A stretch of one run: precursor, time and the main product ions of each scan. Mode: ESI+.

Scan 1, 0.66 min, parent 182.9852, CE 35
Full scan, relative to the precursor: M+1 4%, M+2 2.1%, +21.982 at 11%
m/z | 139.0788 | 142.0442
Intensity | 2 | 100

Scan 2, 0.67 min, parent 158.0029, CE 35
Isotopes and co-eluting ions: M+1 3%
m/z | 107.0505 | 117.0117
Intensity | 27 | 100

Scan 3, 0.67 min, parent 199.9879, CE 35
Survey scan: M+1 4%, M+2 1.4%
m/z | 158.9998 | 176.8955
Intensity | 100 | 4

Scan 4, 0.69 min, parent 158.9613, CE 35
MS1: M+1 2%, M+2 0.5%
m/z | 97.0522 | 98.0446 | 101.0679 | 107.0578 | 115.0030 | 117.0087 | 118.0897 | 129.0732
Intensity | 100 | 6 | 4 | 16 | 17 | 60 | 8 | 7

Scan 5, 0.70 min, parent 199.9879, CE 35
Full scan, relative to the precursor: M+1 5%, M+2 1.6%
m/z | 159.0052 | 176.8148
Intensity | 100 | 4

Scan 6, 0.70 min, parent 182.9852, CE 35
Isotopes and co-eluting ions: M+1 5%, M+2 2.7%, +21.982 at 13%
m/z | 139.0975 | 141.9516
Intensity | 3 | 100

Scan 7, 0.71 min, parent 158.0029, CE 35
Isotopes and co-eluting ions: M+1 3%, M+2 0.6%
m/z | 107.1208 | 117.0142
Intensity | 28 | 100

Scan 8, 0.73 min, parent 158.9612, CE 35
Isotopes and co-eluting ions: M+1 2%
m/z | 97.0058 | 98.0266 | 101.0507 | 107.0963 | 115.0551 | 116.0509 | 117.0554 | 118.0561 | 128.9730
Intensity | 100 | 5 | 3 | 18 | 18 | 8 | 62 | 7 | 8

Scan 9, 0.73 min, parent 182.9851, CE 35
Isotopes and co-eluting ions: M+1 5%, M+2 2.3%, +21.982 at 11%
m/z | 139.0997 | 142.1257
Intensity | 2 | 100

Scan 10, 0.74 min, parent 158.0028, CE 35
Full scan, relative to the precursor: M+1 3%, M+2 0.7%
m/z | 107.0463 | 117.0654
Intensity | 27 | 100

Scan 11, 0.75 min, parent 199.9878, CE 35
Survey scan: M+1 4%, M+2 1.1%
m/z | 158.9952 | 176.8403
Intensity | 100 | 3

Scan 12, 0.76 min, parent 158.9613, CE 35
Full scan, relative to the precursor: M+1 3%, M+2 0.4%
m/z | 97.0347 | 98.0851 | 100.9967 | 107.0433 | 115.0451 | 117.0310 | 117.9986 | 128.9622
Intensity | 100 | 5 | 4 | 16 | 17 | 56 | 7 | 7

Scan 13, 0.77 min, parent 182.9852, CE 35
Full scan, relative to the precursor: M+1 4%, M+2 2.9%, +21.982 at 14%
m/z | 139.0662 | 142.0230
Intensity | 2 | 100

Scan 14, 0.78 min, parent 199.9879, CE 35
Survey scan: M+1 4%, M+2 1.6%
m/z | 158.9885 | 176.9408
Intensity | 100 | 4

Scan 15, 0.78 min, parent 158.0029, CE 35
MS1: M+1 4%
m/z | 107.0042 | 117.0349
Intensity | 28 | 100

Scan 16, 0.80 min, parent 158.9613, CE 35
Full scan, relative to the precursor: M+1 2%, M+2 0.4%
m/z | 97.0010 | 98.0255 | 101.1156 | 107.0718 | 115.0562 | 117.0179 | 118.0731 | 129.0428
Intensity | 100 | 4 | 3 | 16 | 17 | 62 | 6 | 7

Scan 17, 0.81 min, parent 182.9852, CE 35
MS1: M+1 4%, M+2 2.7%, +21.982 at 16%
m/z | 139.0565 | 141.9894
Intensity | 3 | 100

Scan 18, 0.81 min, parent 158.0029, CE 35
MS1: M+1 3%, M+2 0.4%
m/z | 107.0734 | 117.0175
Intensity | 26 | 100

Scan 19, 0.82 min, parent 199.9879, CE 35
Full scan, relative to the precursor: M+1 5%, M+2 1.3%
m/z | 159.0963 | 176.9296
Intensity | 100 | 3

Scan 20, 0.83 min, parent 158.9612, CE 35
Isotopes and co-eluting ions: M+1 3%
m/z | 97.0671 | 98.0436 | 101.0686 | 107.0524 | 114.9872 | 117.0802 | 117.9839 | 128.9727
Intensity | 100 | 4 | 3 | 16 | 15 | 56 | 7 | 7

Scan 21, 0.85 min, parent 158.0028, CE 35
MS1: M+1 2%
m/z | 107.0455 | 116.9934
Intensity | 27 | 100

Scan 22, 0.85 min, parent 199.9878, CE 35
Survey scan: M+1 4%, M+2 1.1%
m/z | 159.0101 | 176.9234
Intensity | 100 | 3

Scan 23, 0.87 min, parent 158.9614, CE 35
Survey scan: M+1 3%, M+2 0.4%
m/z | 97.0447 | 98.0316 | 101.0669 | 107.0378 | 115.0401 | 116.0330 | 117.0314 | 118.0170 | 128.9657
Intensity | 100 | 5 | 3 | 15 | 17 | 7 | 59 | 7 | 7

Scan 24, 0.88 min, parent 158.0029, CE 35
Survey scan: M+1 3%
m/z | 107.0905 | 117.0389
Intensity | 26 | 100

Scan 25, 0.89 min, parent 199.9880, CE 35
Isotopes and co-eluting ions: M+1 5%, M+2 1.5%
m/z | 159.0322 | 176.8916
Intensity | 100 | 3

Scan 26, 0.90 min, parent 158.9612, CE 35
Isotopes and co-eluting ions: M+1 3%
m/z | 97.0551 | 98.0451 | 100.9981 | 107.0453 | 115.0190 | 116.0735 | 117.0763 | 118.0025 | 128.9958
Intensity | 100 | 4 | 3 | 15 | 15 | 7 | 58 | 6 | 7

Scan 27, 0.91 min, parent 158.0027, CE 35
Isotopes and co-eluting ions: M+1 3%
m/z | 107.0502 | 117.0212
Intensity | 26 | 100

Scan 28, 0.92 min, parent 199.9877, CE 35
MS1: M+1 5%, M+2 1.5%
m/z | 159.0298
Intensity | 100

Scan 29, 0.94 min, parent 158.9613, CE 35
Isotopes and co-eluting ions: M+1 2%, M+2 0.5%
m/z | 97.0461 | 98.0659 | 101.0410 | 107.0251 | 115.0442 | 116.0759 | 117.0364 | 118.0080 | 128.9970
Intensity | 100 | 5 | 3 | 15 | 18 | 7 | 60 | 6 | 9

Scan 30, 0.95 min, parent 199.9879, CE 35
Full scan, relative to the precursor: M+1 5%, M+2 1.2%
m/z | 159.0132
Intensity | 100

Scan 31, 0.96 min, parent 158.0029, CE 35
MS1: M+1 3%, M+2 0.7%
m/z | 107.0897 | 117.0284
Intensity | 25 | 100

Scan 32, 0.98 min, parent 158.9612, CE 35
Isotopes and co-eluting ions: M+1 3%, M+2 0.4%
m/z | 97.0829 | 98.0677 | 101.0491 | 107.0501 | 115.1243 | 116.0757 | 117.0447 | 118.0318 | 129.0338
Intensity | 100 | 5 | 3 | 16 | 18 | 6 | 63 | 7 | 7

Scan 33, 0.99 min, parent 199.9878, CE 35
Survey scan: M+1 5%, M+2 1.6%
m/z | 159.1256 | 176.8900
Intensity | 100 | 2

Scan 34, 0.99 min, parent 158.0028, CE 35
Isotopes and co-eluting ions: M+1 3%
m/z | 107.1127 | 117.0618
Intensity | 26 | 100

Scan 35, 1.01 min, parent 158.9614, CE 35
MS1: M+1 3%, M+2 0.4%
m/z | 97.0545 | 98.0723 | 101.0105 | 107.0540 | 114.9239 | 116.0495 | 117.0351 | 118.0171 | 129.0144
Intensity | 100 | 5 | 3 | 16 | 19 | 5 | 59 | 7 | 8

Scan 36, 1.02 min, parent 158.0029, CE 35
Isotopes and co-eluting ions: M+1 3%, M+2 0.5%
m/z | 107.0404 | 117.0401
Intensity | 27 | 100

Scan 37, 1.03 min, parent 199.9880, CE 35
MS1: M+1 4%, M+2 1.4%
m/z | 159.0270 | 176.8879
Intensity | 100 | 2

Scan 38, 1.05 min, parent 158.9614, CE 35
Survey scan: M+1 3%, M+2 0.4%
m/z | 97.0639 | 98.0735 | 101.0161 | 107.0323 | 115.0202 | 117.0606 | 118.0896 | 129.0021
Intensity | 100 | 4 | 3 | 15 | 16 | 61 | 8 | 7

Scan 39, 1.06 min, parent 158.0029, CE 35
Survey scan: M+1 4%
m/z | 107.0693 | 117.0313
Intensity | 29 | 100

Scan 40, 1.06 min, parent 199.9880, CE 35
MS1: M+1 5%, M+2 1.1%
m/z | 159.0176 | 177.0206
Intensity | 100 | 2

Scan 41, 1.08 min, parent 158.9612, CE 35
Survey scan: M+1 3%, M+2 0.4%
m/z | 97.0773 | 98.0557 | 101.0053 | 107.0266 | 114.1412 | 115.0134 | 116.0721 | 117.0503 | 118.0727 | 129.0937
Intensity | 100 | 4 | 3 | 16 | 2 | 18 | 7 | 65 | 8 | 8

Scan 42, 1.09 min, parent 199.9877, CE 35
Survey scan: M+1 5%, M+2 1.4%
m/z | 159.0005 | 176.9698
Intensity | 100 | 2

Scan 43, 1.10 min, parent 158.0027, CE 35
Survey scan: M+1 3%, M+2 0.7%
m/z | 107.0411 | 117.0305
Intensity | 28 | 100

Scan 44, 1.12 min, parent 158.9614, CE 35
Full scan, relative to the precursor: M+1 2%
m/z | 97.0658 | 98.0519 | 101.0793 | 107.0311 | 114.0968 | 115.0196 | 116.1250 | 117.0686 | 118.0707 | 128.9848
Intensity | 100 | 4 | 3 | 15 | 2 | 17 | 8 | 61 | 7 | 7

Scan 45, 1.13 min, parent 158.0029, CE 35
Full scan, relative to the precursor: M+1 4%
m/z | 107.0615 | 117.0082
Intensity | 29 | 100

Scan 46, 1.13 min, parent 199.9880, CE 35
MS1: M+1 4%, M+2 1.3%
m/z | 158.9917 | 177.0488
Intensity | 100 | 2

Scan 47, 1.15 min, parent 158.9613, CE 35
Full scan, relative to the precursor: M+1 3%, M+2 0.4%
m/z | 97.0724 | 98.1025 | 101.0887 | 107.0833 | 115.0430 | 116.1076 | 117.0519 | 118.0385 | 129.0132
Intensity | 100 | 4 | 3 | 13 | 16 | 5 | 57 | 7 | 7

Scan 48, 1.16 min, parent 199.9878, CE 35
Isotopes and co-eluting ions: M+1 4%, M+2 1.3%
m/z | 159.0668 | 176.8916
Intensity | 100 | 3

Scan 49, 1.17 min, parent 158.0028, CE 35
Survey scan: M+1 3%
m/z | 107.0327 | 117.0133
Intensity | 28 | 100

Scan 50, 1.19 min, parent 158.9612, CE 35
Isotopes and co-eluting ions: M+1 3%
m/z | 97.0531 | 98.0273 | 101.1164 | 107.0775 | 114.9991 | 116.0856 | 117.0564 | 118.0075 | 129.0539
Intensity | 100 | 4 | 3 | 17 | 18 | 7 | 60 | 8 | 9

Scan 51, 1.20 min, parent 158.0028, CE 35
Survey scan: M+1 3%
m/z | 107.0189 | 117.0220
Intensity | 28 | 100

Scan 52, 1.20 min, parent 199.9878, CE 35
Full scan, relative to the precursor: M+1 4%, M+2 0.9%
m/z | 159.0305
Intensity | 100

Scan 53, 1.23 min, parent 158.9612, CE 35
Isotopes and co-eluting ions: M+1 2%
m/z | 97.0627 | 98.0461 | 100.9796 | 107.0435 | 115.0656 | 117.0437 | 118.0065 | 129.0760
Intensity | 100 | 4 | 3 | 17 | 15 | 58 | 7 | 7

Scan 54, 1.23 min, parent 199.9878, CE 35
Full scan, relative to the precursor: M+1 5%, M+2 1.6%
m/z | 159.0024
Intensity | 100

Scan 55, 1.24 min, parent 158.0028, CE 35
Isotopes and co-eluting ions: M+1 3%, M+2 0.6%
m/z | 107.0215 | 117.0459
Intensity | 27 | 100

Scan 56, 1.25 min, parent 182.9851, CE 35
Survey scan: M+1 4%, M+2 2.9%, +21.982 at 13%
m/z | 139.0657 | 142.0156
Intensity | 3 | 100

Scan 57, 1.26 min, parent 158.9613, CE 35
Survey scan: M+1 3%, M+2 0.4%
m/z | 97.0569 | 98.0631 | 101.0232 | 107.0216 | 115.0353 | 117.0406 | 118.0275 | 129.0207
Intensity | 100 | 4 | 3 | 17 | 16 | 62 | 7 | 8

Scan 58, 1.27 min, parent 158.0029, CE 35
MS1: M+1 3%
m/z | 107.0405 | 117.0237
Intensity | 28 | 100

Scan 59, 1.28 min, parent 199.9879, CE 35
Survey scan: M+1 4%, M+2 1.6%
m/z | 158.9827 | 177.0466
Intensity | 100 | 2

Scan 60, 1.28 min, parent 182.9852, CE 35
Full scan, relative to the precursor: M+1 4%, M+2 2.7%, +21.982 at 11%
m/z | 139.1103 | 141.9847
Intensity | 3 | 100

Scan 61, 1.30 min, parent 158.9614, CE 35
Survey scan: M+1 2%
m/z | 97.0321 | 98.0438 | 101.0672 | 107.0373 | 115.0227 | 117.0293 | 118.0133 | 129.0608
Intensity | 100 | 5 | 3 | 17 | 18 | 59 | 8 | 8

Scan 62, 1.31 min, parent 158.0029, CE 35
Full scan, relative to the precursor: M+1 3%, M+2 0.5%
m/z | 107.0470 | 117.0393
Intensity | 28 | 100

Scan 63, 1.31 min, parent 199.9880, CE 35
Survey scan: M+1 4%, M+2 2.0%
m/z | 159.0393 | 176.8352
Intensity | 100 | 3

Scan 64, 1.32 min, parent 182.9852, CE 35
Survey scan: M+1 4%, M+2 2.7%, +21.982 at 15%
m/z | 139.0240 | 142.0022
Intensity | 3 | 100

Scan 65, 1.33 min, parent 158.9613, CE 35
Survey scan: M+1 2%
m/z | 97.0579 | 98.0656 | 100.9909 | 107.0475 | 115.0229 | 116.0658 | 117.0573 | 118.0173 | 129.0205
Intensity | 100 | 5 | 3 | 17 | 16 | 7 | 62 | 8 | 7

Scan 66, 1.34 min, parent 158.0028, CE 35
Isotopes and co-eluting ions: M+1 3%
m/z | 107.0304 | 117.0572
Intensity | 28 | 100

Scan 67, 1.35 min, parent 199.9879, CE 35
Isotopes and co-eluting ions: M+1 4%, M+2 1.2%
m/z | 159.1034 | 176.9549
Intensity | 100 | 2

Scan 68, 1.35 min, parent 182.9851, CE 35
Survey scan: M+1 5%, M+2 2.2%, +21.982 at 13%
m/z | 139.0956 | 141.9772
Intensity | 3 | 100

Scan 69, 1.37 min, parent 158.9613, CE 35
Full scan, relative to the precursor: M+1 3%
m/z | 97.0416 | 98.1131 | 101.0054 | 107.0690 | 115.1001 | 117.0594 | 118.0754 | 129.0343
Intensity | 100 | 5 | 3 | 19 | 18 | 60 | 8 | 7

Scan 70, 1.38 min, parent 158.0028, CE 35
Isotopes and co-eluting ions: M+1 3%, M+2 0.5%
m/z | 107.1251 | 117.0208
Intensity | 30 | 100

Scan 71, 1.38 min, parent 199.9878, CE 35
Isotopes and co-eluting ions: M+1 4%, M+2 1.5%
m/z | 159.0066 | 176.9947
Intensity | 100 | 3

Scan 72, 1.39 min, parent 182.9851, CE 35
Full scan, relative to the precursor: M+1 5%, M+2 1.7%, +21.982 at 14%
m/z | 139.1545 | 142.1552
Intensity | 2 | 100

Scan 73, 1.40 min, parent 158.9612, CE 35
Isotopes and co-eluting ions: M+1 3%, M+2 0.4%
m/z | 97.0343 | 98.0442 | 101.0196 | 107.0369 | 115.0035 | 116.0254 | 117.0684 | 118.0136 | 129.0504
Intensity | 100 | 5 | 3 | 17 | 16 | 6 | 63 | 7 | 8

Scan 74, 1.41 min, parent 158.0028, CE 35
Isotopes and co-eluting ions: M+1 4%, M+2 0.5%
m/z | 107.0655 | 117.0124
Intensity | 28 | 100

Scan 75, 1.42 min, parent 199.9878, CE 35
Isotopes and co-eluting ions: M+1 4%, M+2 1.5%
m/z | 158.9859
Intensity | 100

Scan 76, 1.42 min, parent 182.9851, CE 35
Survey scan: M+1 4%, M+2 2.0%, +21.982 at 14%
m/z | 139.1718 | 141.9950
Intensity | 3 | 100

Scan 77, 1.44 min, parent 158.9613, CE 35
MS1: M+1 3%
m/z | 97.0375 | 100.9927 | 107.0044 | 114.9575 | 117.0344 | 118.0834 | 128.9690
Intensity | 100 | 3 | 5 | 20 | 17 | 8 | 8

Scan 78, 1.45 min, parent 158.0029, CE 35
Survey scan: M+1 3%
m/z | 107.0309 | 117.0216
Intensity | 27 | 100

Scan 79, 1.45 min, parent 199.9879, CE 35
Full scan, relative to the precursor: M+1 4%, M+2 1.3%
m/z | 159.0156 | 176.8420
Intensity | 100 | 3

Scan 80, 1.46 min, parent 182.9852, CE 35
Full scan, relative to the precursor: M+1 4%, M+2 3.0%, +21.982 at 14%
m/z | 139.0090 | 141.9778
Intensity | 3 | 100

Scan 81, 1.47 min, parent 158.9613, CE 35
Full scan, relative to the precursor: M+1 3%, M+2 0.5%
m/z | 97.0212 | 98.0869 | 100.9899 | 107.0614 | 115.0640 | 116.0691 | 117.0309 | 118.0209 | 129.0675
Intensity | 100 | 4 | 4 | 17 | 16 | 5 | 64 | 8 | 7

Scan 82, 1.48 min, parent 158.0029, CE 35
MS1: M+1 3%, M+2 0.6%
m/z | 107.0284 | 117.0333
Intensity | 28 | 100

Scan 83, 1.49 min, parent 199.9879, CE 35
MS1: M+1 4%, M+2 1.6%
m/z | 158.9697
Intensity | 100

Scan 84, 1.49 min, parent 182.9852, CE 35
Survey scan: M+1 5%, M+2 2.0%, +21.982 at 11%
m/z | 139.0221 | 141.9459
Intensity | 4 | 100

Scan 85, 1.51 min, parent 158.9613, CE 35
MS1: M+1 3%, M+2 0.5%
m/z | 97.0423 | 100.9853 | 107.0276 | 114.9630 | 117.0451 | 118.0209 | 129.0064
Intensity | 100 | 3 | 4 | 18 | 15 | 6 | 7

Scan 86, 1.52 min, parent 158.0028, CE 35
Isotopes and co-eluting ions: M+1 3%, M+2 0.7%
m/z | 107.0745 | 117.0060
Intensity | 28 | 100

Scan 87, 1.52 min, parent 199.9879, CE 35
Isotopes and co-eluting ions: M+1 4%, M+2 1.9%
m/z | 159.0120 | 176.9016
Intensity | 100 | 3

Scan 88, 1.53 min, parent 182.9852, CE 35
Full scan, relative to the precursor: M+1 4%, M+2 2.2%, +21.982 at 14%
m/z | 139.1129 | 142.0081
Intensity | 3 | 100

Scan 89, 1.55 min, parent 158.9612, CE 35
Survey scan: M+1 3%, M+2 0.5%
m/z | 97.0617 | 98.0336 | 101.0096 | 107.0399 | 115.0907 | 117.0475 | 118.0092 | 129.0614
Intensity | 100 | 4 | 3 | 18 | 16 | 63 | 8 | 7

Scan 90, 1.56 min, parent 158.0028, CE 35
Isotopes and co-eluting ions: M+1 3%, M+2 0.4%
m/z | 107.0515 | 117.0275
Intensity | 29 | 100

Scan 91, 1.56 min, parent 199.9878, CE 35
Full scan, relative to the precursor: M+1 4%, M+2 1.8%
m/z | 158.9819 | 176.8748
Intensity | 100 | 3

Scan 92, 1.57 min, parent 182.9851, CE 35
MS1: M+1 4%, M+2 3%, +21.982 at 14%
m/z | 139.0403 | 141.9558
Intensity | 3 | 100

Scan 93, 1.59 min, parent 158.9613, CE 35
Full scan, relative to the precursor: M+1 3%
m/z | 97.0589 | 101.0386 | 107.1403 | 115.0110 | 117.0512 | 118.0292 | 128.9766
Intensity | 100 | 3 | 6 | 17 | 23 | 7 | 8

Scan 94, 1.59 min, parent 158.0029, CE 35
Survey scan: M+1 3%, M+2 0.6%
m/z | 107.0385 | 117.0591
Intensity | 28 | 100

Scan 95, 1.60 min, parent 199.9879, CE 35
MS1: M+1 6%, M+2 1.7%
m/z | 159.0310 | 176.9749
Intensity | 100 | 3

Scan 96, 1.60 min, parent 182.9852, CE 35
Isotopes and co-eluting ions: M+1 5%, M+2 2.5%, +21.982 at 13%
m/z | 139.1030 | 142.0104
Intensity | 2 | 100

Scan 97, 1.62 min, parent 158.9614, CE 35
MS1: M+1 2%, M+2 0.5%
m/z | 97.0266 | 101.1024 | 114.9686 | 117.0043 | 118.0833 | 128.9744
Intensity | 100 | 3 | 18 | 21 | 6 | 7

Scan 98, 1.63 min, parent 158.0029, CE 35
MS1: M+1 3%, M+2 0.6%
m/z | 107.0338 | 117.0100
Intensity | 28 | 100

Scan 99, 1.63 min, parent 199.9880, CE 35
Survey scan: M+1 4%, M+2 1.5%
m/z | 159.0072 | 176.9306
Intensity | 100 | 4

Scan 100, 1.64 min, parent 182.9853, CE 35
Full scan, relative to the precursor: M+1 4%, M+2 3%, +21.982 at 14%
m/z | 139.1143 | 142.0076
Intensity | 2 | 100

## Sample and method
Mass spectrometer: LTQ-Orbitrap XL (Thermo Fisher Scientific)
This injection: blank or medium control
Dataset: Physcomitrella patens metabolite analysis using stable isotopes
